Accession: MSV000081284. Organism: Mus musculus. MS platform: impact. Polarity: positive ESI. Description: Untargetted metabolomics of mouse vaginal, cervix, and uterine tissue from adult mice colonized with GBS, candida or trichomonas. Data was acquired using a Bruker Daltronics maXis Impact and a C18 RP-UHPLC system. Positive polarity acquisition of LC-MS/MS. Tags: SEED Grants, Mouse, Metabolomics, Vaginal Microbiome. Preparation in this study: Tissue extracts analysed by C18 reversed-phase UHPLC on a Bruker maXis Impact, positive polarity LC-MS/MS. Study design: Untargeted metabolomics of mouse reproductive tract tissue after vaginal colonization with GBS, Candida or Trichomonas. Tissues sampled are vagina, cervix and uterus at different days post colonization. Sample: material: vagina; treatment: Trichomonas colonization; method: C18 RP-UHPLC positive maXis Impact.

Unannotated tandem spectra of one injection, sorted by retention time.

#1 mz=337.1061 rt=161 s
mz,Abund [%]
294.9189,100
312.9312,67
308.9098,30
337.1065,30
276.9118,26
290.8979,22
295.9160,21
296.9191,17
310.9139,11
314.9264,11
297.9051,9
313.9285,8
258.8940,8
331.2173,8
306.9115,6
269.9203,6
286.9004,5
299.8950,5
286.9254,5
258.9381,5
260.9094,5

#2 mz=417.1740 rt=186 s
mz,Abund [%]
417.1743,100
202.1077,16
378.8679,12
368.8768,10
350.8690,7
341.8775,5
329.9008,5
320.8921,5
360.8645,5
339.8984,5
203.1126,5
359.8814,4
336.8814,4
81.0689,4
156.0759,4
145.0475,4

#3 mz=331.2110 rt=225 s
mz,Abund [%]
331.2101,100
149.0598,13
329.1935,12
299.9049,12
269.9254,10
202.1084,7
290.8994,7
309.9167,7
308.9107,6
300.9083,5
291.8946,5
230.9264,4

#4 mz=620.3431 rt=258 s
mz,Abund [%]
540.0059,100
477.9894,38
558.0176,32
475.9939,19
393.9713,18
455.9890,14
415.9717,12
541.0065,11
413.9770,10
331.9550,8
289.9427,7
351.9595,7
291.9397,4
353.9565,4
559.0186,4
457.9844,4
478.9893,4
395.9661,4
329.9595,4
373.9672,3
333.9486,3
290.9276,3
125.9926,3
371.9680,3
129.1028,3
391.9719,3
287.9498,3
354.9404,3

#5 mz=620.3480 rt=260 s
mz,Abund [%]
540.0067,100
558.0186,34
477.9896,33
475.9940,20
455.9869,16
393.9711,16
415.9717,11
541.0077,11
331.9531,10
413.9755,10
351.9612,6
289.9428,5
559.0198,4
353.9559,4
457.9814,4
291.9410,3
395.9689,3
290.9261,3
269.9361,3
352.9463,3
494.0045,3
371.9671,3
478.9942,2
416.9596,2
287.9473,2
373.9684,2
333.9513,2
539.9059,2

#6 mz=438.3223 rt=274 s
mz,Abund [%]
338.2346,100
438.3240,62
298.2037,56
378.8717,31
339.2364,22
396.8815,18
368.8832,17
299.2059,15
195.1398,13
350.8778,10
360.8624,6
262.9209,5
202.1117,5
109.1005,5
386.8970,5
369.8889,4
320.9006,4
397.8776,4
336.8786,4
322.8836,4
362.8588,4
298.1310,4
336.9144,4

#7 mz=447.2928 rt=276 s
mz,Abund [%]
447.2939,100
262.9189,11
202.1092,5
341.8622,4
428.8586,4
430.8467,3
123.1171,3
271.9298,3
414.8633,3

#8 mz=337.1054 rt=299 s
mz,Abund [%]
226.1561,100
312.9312,24
294.9199,21
308.9099,18
166.1345,17
227.1602,17
142.0872,10
228.1961,8
154.1351,7
276.9068,6
125.1057,6
153.1277,6
295.9174,6
157.0979,6
116.0724,6
337.1088,5
296.9153,5
254.2178,4
313.9279,4
326.9243,4
331.2181,3
299.9011,3
297.8963,3
314.9262,3
167.1376,3
290.9001,3

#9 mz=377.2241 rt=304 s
mz,Abund [%]
377.2189,100
308.9064,19
375.2073,19
290.9015,10
331.2173,7
329.8909,5
202.1092,5
354.8872,5

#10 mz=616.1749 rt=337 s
mz,Abund [%]
616.1768,100
557.1642,22
558.1660,9
614.1808,7
559.1714,2
555.1692,2
498.1490,1
543.1456,1

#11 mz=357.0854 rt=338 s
mz,Abund [%]
337.0721,100
97.9676,44
329.0544,23
346.0797,18
115.9810,17
325.0731,16
324.0709,15
152.0042,11
248.9422,11
290.9002,10
330.0635,10
253.9148,10
133.9893,10
230.9351,10

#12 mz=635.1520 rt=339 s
mz,Abund [%]
616.1777,100
617.1799,44
633.1814,18
632.1738,10
557.1614,9
618.1792,9
635.1507,8
614.1867,6
615.1848,4
604.1618,3
558.1593,3
628.1470,3
631.1342,3
590.1555,2
560.1498,2
616.0120,2
603.1611,2
588.1774,2
619.1611,2
591.1638,2
531.1512,2
624.1788,1
574.1736,1
613.1227,1
603.6662,1
592.1824,1
573.1583,1
630.1288,1

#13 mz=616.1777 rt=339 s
mz,Abund [%]
616.1777,100
557.1644,33
558.1671,13
614.1824,7
555.1688,2
559.1703,2
498.1519,1
556.1710,1
543.1498,1

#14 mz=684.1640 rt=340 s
mz,Abund [%]
656.1703,100
521.1404,57
594.1699,53
657.1738,49
595.1716,22
522.1442,19
612.1797,13
658.1738,10
539.1531,8
654.1748,7
579.1465,7
498.1503,6
638.1561,6
499.1518,4
616.1747,4
613.1777,4
519.1527,4
580.1501,3
596.1742,3
592.1697,3
593.1756,3
550.1814,3
540.1490,3
523.1441,3
655.1785,2
500.1711,2
535.1569,2
617.1790,2

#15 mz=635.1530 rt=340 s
mz,Abund [%]
616.1789,100
617.1821,39
633.1807,12
557.1654,11
618.1836,10
614.1815,7
632.1724,7
635.1520,6
558.1689,5
615.1848,3
628.1420,3
604.1428,3
619.1806,2
631.1306,2
618.1099,2
555.1748,1
603.1646,1
498.1656,1
605.1541,1
574.1619,1
556.1763,1
592.1693,1

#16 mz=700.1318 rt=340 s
mz,Abund [%]
672.1351,100
690.1448,81
673.1376,40
691.1472,36
663.1340,8
670.1423,8
674.1425,8
692.1523,8
688.1521,6
663.6321,6
654.1276,6
655.1281,3
631.1311,3
644.0054,3
628.1476,3
689.1490,2
664.1297,2
616.1785,2
604.1459,2
690.0066,2
646.1602,2
672.5943,2
633.1631,2
614.1611,2
675.1428,2
632.1841,2
660.1737,2
630.1548,1

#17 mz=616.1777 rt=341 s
mz,Abund [%]
616.1779,100
557.1645,35
558.1672,13
614.1826,7
555.1686,2
559.1698,2
498.1513,1
556.1718,1
543.1490,1
499.1532,1

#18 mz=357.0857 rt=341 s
mz,Abund [%]
337.0733,100
97.9678,44
115.9784,35
329.0605,29
133.9890,27
346.0807,23
325.0757,16
328.0728,13
262.9172,12
323.0649,11
308.9100,11
330.0642,10
334.0776,10
348.0791,9
316.0680,8
338.0693,8
317.0613,7

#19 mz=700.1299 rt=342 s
mz,Abund [%]
672.1360,100
690.1437,85
691.1508,41
673.1378,40
674.1398,11
663.1306,10
692.1508,9
654.1262,8
688.1509,7
670.1412,7
663.6317,6
655.1227,3
671.1445,3
689.1563,3
628.1448,3
632.1774,3
662.1415,3
631.1344,3
646.1592,2
675.1450,2
616.1804,2
645.1531,2
660.1578,2
660.1189,2
686.1389,2
644.0012,2
629.1360,1
672.5656,1

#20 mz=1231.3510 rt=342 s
mz,Abund [%]
615.1700,100
1231.3481,55
616.1739,49
571.1793,19
617.1777,14
572.1841,8
1229.3533,7
613.1712,7
614.1781,4
498.1479,3
597.1609,3
618.1848,2
560.1543,2
1213.3356,2
570.1788,2
542.1399,1
569.1800,1
573.1870,1
598.1641,1
1214.3489,1

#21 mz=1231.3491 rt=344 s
mz,Abund [%]
615.1692,100
1231.3497,53
616.1739,48
571.1788,21
617.1766,13
572.1830,8
1229.3478,7
613.1747,7
614.1795,4
597.1573,4
618.1825,3
498.1526,3
569.1788,2
573.1920,2
499.1526,2
1213.3392,2
1214.3470,1
437.1889,1
560.1508,1
598.1705,1
542.1377,1
555.1456,1
155.0709,1

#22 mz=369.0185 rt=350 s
mz,Abund [%]
337.0733,100
97.9679,41
346.0793,30
85.0298,28
115.9800,26
133.9896,21
268.2655,14
316.0680,13
151.9991,12
193.9471,10
308.9071,9
336.0664,9
329.0612,9
98.9770,8
325.0782,8
328.0716,8
334.0840,7
299.9066,7
320.8774,7

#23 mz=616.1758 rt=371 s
mz,Abund [%]
616.1779,100
557.1643,28
558.1664,12
614.1749,8
572.1525,3
555.1615,3
559.1688,2
540.0037,2
573.1505,2
498.1484,1
557.0626,1
558.0146,1
556.1651,1
528.1694,1
560.1689,1

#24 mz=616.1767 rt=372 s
mz,Abund [%]
616.1771,100
557.1653,31
558.1671,15
614.1796,7
540.0074,4
572.1517,3
559.1685,3
555.1610,3
393.9696,1
498.1353,1
586.1716,1
450.8158,1
554.1452,1
556.1966,1
499.1546,1

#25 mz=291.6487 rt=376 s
mz,Abund [%]
184.0736,100
104.1065,50
136.9319,42
172.9542,42
154.9436,38
228.9796,38
190.9634,35
216.9781,28
198.9678,28
125.0013,27
192.9581,21
180.9601,19
149.0133,19
118.9216,19
112.9919,18
131.0029,17
86.0978,16
210.9691,16
246.9919,13
105.1118,12
248.9413,12
162.9487,9
230.9360,9
181.0257,8

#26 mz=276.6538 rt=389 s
mz,Abund [%]
184.0754,100
104.1074,63
234.9528,57
216.9790,50
131.0028,35
112.9924,25
154.9427,25
198.9623,24
125.0006,24
252.9638,22
149.0109,18
136.9312,17
228.9806,15
162.9464,14
216.9404,12
180.9600,12
139.0323,10
210.9705,10
172.9529,9
190.9599,8
248.9385,8
230.9339,8
159.0546,7
81.0715,7
118.9211,7

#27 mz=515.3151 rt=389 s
mz,Abund [%]
459.2487,100
104.1074,49
313.2745,24
146.9826,19
460.2517,14
478.3298,8
184.0740,5
515.3132,4
86.0966,4
314.2793,3
198.9693,3
485.7804,3
216.9798,3
415.2242,3
478.2607,2
479.3387,2
105.1087,2
240.1004,2
486.2767,2
449.1991,2
212.0529,2
437.2014,2
71.0729,2
163.0143,1
461.2576,1
331.2146,1
125.0002,1
419.2524,1

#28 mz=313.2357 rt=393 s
mz,Abund [%]
313.2368,100
149.0621,31
290.8983,6
292.8994,5

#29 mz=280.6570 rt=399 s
mz,Abund [%]
184.0745,100
104.1071,50
136.9315,44
216.9790,42
154.9428,36
172.9533,36
149.0139,35
198.9667,35
190.9644,32
131.0018,30
125.0007,28
228.9803,26
180.9593,22
112.9933,22
210.9689,16
162.9482,14
118.9202,12
193.9478,12
258.0439,12
167.0258,11
86.0947,11
139.0318,9
184.9454,9
246.9895,7
98.9828,7
163.0147,6
185.0784,6
192.9586,6

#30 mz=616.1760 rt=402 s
mz,Abund [%]
616.1774,100
557.1655,31
558.1669,14
614.1831,11
525.2317,8
540.0069,8
507.2187,6
508.2235,6
184.0745,5
393.9763,4
558.0203,4
559.1714,4
526.2358,3
475.9986,3
283.2660,3

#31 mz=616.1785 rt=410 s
mz,Abund [%]
616.1768,100
557.1661,25
433.2901,15
557.2866,12
558.1680,10
614.1786,10
146.9821,7
558.2896,6
540.0005,5
476.0018,4

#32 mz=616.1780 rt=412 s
mz,Abund [%]
616.1768,100
557.1627,40
433.2946,26
557.2821,14
614.1843,12
558.1624,10
540.0051,8
434.2940,8
411.3076,7
86.0962,7
555.1641,7
146.9839,6
558.0219,4
558.2867,4
558.1006,4

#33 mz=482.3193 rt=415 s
mz,Abund [%]
283.2637,100
341.3041,27
284.2683,17
275.1565,17
342.3087,9
95.0855,5
482.3176,4
257.1435,4
244.0871,4
285.2797,4

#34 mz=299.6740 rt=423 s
mz,Abund [%]
184.0749,100
104.1080,71
172.9529,67
190.9637,57
154.9415,56
136.9307,53
228.9792,50
131.0016,35
198.9685,30
210.9678,28
216.9777,28
112.9920,25
149.0125,24
180.9587,18
246.9899,17
125.0005,16
139.0343,16
86.0983,16
248.9413,15
266.9564,15
212.9195,12
118.9212,10
230.9285,9
158.9260,8
192.9598,8
162.9470,8
167.0263,7
163.0178,7

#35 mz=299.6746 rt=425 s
mz,Abund [%]
184.0741,100
104.1080,48
228.9788,45
190.9637,40
216.9792,38
136.9310,38
172.9536,35
154.9426,31
248.9424,29
266.9516,26
210.9681,24
198.9674,24
131.0020,21
230.9342,21
180.9582,20
112.9913,18
86.0990,17
124.9998,16
212.9206,15
149.0131,15
258.0422,14
162.9479,12
254.9933,10
250.9399,10
240.1009,9
167.0451,9
118.9226,8
163.0148,8

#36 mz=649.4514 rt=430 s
mz,Abund [%]
649.4506,100
184.0743,43
646.4059,4
647.2059,4
647.7005,4
509.3767,4
488.8147,3

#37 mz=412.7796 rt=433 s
mz,Abund [%]
337.2058,100
339.2212,25
163.0178,25
355.2157,21
319.1968,19
365.2361,18
125.0005,15
359.2488,13
338.2083,13
320.2010,13
85.0293,10
184.0755,9
341.2345,9
354.8840,8
86.0957,8
357.2314,6
368.8730,5
363.2254,5
370.8823,5
332.2202,4

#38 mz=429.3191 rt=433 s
mz,Abund [%]
429.3208,100
85.0283,11
426.3591,9
250.9391,8
387.2241,8
184.0721,7
366.2363,5
264.2697,4
86.0971,4
154.9405,4
380.8534,4
427.3551,4
417.3153,3

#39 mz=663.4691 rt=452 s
mz,Abund [%]
663.4670,100
184.0745,11
311.2951,6
504.2685,2
283.2729,1

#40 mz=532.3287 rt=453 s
mz,Abund [%]
311.2961,100
532.3322,45
312.2973,27
408.3416,13
102.0925,9
206.0695,4
142.0853,4

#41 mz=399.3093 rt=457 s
mz,Abund [%]
399.3078,100
339.2219,18
331.2172,13
357.2334,9
321.2112,9
163.0160,6
313.2039,6
337.2058,4
311.1915,3
184.0685,3
86.0966,3
216.9813,2

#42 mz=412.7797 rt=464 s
mz,Abund [%]
337.2057,100
338.2116,26
319.1982,23
163.0155,22
355.2133,14
339.2205,13
359.2490,13
184.0740,12
365.2372,10
125.0011,9
357.2377,8
86.0986,8
341.2360,7
331.2142,6
410.2450,5
95.0859,5
181.0265,5
320.2032,5
216.9782,4
366.2421,4
347.2256,4
228.9819,4
136.9304,4
368.8845,3
342.2482,3
341.1971,3
166.0617,3
180.9601,3

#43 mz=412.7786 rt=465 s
mz,Abund [%]
337.2052,100
339.2201,20
163.0167,20
319.1970,19
338.2069,19
86.0968,15
359.2453,14
125.0001,12
355.2179,12
365.2348,11
184.0733,11
357.2327,8
341.2371,7
258.0454,6
331.2124,5
180.9588,4
198.9688,4
354.8781,4
104.1076,4
216.9786,4
320.1951,4
162.9504,3
350.8621,3
410.2473,3
356.2140,3
181.0260,3
313.2055,3
360.2467,3

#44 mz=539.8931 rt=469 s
mz,Abund [%]
337.2059,100
506.3613,84
497.2766,39
507.3654,26
339.2197,20
319.1958,19
355.2147,17
338.2088,16
478.3350,14
498.2867,10
86.0956,10
163.0164,9
504.3448,9
447.2897,8
412.7785,8
365.2415,7
502.3265,7
508.3693,7
507.3256,7
341.2329,6
441.2188,6
413.3112,6
331.2156,6
320.1980,6
321.2098,5
184.0728,5
503.3329,5
359.2484,5

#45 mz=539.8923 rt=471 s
mz,Abund [%]
337.2056,100
506.3602,80
497.2806,42
507.3673,27
338.2107,23
355.2165,21
339.2236,17
319.1964,16
498.2831,15
504.3484,13
508.3686,12
478.3295,11
357.2368,10
359.2500,9
479.3381,9
447.2937,8
441.2238,8
503.3295,8
341.2380,7
86.0977,7
365.2378,7
537.3417,6
184.0724,6
124.9992,6
163.0146,6
347.2217,6
413.3123,6
164.0241,5

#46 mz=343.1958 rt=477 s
mz,Abund [%]
343.1952,100
211.0653,8
105.0033,5
202.0494,5
137.0281,4
201.0440,4
211.1033,4
189.0433,3

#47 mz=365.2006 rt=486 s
mz,Abund [%]
337.2060,100
338.2104,16
355.2199,15
319.1987,11
339.2152,6
356.2202,5
335.1876,4

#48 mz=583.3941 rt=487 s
mz,Abund [%]
583.3938,100
558.0223,3
337.2057,2
424.8231,2
506.3744,2

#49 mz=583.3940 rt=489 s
mz,Abund [%]
583.3951,100
558.0071,4
580.8516,4
519.2562,4
580.3395,3
240.9218,2

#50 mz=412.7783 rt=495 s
mz,Abund [%]
337.2065,100
163.0155,21
338.2083,21
355.2178,16
86.0960,15
359.2455,13
125.0000,12
339.2179,12
184.0743,10
319.1984,10
365.2343,9
341.2382,8
181.0253,6
264.2696,6
357.2347,5
356.2215,5
331.2140,5
216.9801,5
198.9686,4
258.0394,4
337.1525,4
154.9415,3
320.1985,3
343.1972,3
381.2769,3
162.9481,3
201.0412,3
371.2625,3

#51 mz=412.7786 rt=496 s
mz,Abund [%]
337.2057,100
163.0153,21
339.2168,19
338.2079,17
124.9999,15
86.0972,14
359.2493,12
319.1961,10
341.2375,9
184.0751,9
300.8871,7
365.2395,7
355.2170,7
198.9686,7
357.2296,6
216.9769,6
340.2188,6
371.2729,5
356.2172,5
320.1945,5
360.2552,4
369.2147,4
347.2287,4
380.2640,4
181.0275,4
341.2062,4
354.8777,3
258.0439,3
